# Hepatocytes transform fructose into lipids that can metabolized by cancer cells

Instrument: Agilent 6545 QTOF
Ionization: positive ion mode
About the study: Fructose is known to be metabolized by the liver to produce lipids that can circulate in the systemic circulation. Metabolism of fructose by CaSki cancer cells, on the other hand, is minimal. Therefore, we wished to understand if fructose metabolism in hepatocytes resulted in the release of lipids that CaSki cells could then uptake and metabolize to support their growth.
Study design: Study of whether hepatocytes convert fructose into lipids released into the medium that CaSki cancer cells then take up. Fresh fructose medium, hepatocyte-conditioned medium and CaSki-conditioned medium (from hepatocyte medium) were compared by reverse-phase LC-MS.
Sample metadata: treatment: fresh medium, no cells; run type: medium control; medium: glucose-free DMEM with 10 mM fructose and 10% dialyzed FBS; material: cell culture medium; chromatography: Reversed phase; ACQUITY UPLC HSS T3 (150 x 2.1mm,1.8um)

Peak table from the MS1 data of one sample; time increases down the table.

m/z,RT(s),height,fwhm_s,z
820.6,1266,2.4e2,4,-
706.5,1267,4.8e2,15,-
752.6,1267,2.5e2,5,-
716.4,1268,4.0e2,15,-
723.5,1268,3.4e2,5,-
663.5,1268,3.2e2,4,-
744.5,1270,4.0e2,11,-
766.5,1274,3.1e2,5,-
748.5,1274,2.7e2,4,-
820.6,1275,3.5e2,12,-
936.6,1275,3.2e2,10,-
716.4,1277,4.2e2,6,-
701.5,1277,4.0e2,6,-
821.6,1278,3.2e2,14,-
698.6,1279,3.9e2,6,-
766.7,1280,5.2e2,7,1
663.5,1280,3.2e2,9,-
672.4,1283,2.2e2,4,-
648.6,1286,5.0e2,5,-
892.5,1288,3.9e2,8,-
284.3,1290,2.7e2,3,-
220.9,1293,3.5e2,13,-
663.5,1297,2.6e2,6,-
304.3,1300,3.5e2,3,-
716.4,1300,3.3e2,21,-
704.5,1300,4.2e2,117,-
892.5,1300,3.7e2,72,-
284.3,1301,2.7e2,8,-
220.9,1302,3.3e2,4,-
908.6,1302,2.7e2,2,-
788.5,1303,2.6e2,5,-
792.6,1304,3.1e2,5,-
700.4,1304,2.7e2,5,-
716.4,1308,3.2e2,11,-
484.4,1311,3.9e2,51,-
783.6,1312,3.6e2,6,-
748.5,1313,5.0e2,13,-
760.5,1314,4.4e2,62,-
304.3,1314,2.7e2,9,-
220.9,1315,3.8e2,9,-
936.6,1316,2.9e2,5,-
383.3,1321,5.2e2,10,-
216.9,1321,4.4e2,54,-
288.9,1322,3.3e2,2,-
716.4,1322,3.1e2,2,-
369.4,1324,4.9e2,20,-
848.5,1324,4.1e2,32,-
304.3,1325,2.8e2,4,-
484.4,1326,4.9e2,60,-
440.4,1327,2.9e2,4,-
716.4,1332,3.5e2,14,-
738.7,1332,4.0e2,4,-
440.4,1333,2.8e2,4,-
288.9,1334,3.2e2,15,-
1335.2,1335,3.4e2,4,1
515.4,1337,3.7e2,6,-
284.3,1338,3.5e2,12,-
792.6,1340,3.9e2,8,-
304.3,1343,3.4e2,3,-
284.3,1343,3.0e2,3,-
440.4,1344,3.1e2,5,-
792.6,1344,3.0e2,4,-
748.5,1349,4.1e2,52,-
744.5,1350,3.5e2,4,-
515.4,1351,2.5e2,5,-
704.5,1351,4.6e2,57,-
295.2,1351,4.0e2,6,-
663.6,1352,4.7e2,6,1
686.6,1353,4.7e2,7,-
846.3,1353,3.4e2,3,-
663.5,1354,2.9e2,3,-
1277.3,1355,3.8e2,10,-
284.3,1356,3.7e2,10,-
936.6,1356,3.2e2,12,-
716.4,1359,4.1e2,25,-
1251.2,1360,4.7e2,12,-
1248.2,1362,4.7e2,6,-
216.9,1364,3.2e2,6,-
908.6,1369,2.7e2,3,-
1095.3,1372,3.5e2,3,-
892.5,1374,2.7e2,3,-
1096.3,1374,2.7e2,3,-
748.5,1376,3.8e2,12,-
216.9,1376,3.4e2,4,-
515.4,1377,3.8e2,7,-
744.5,1378,2.7e2,5,-
936.6,1380,3.1e2,11,-
792.6,1380,3.0e2,5,-
367.3,1381,5.0e2,4,-
1216.3,1381,3.2e2,3,1
849.5,1382,2.8e2,3,-
515.4,1382,3.4e2,5,-
501.4,1383,4.0e2,16,-
918.7,1388,3.3e2,9,-
1170.3,1389,4.3e2,4,1
792.6,1390,3.2e2,5,-
1169.3,1391,3.9e2,3,-
753.7,1391,5.1e2,5,-
687.6,1392,5.0e2,6,1
936.6,1393,3.5e2,7,-
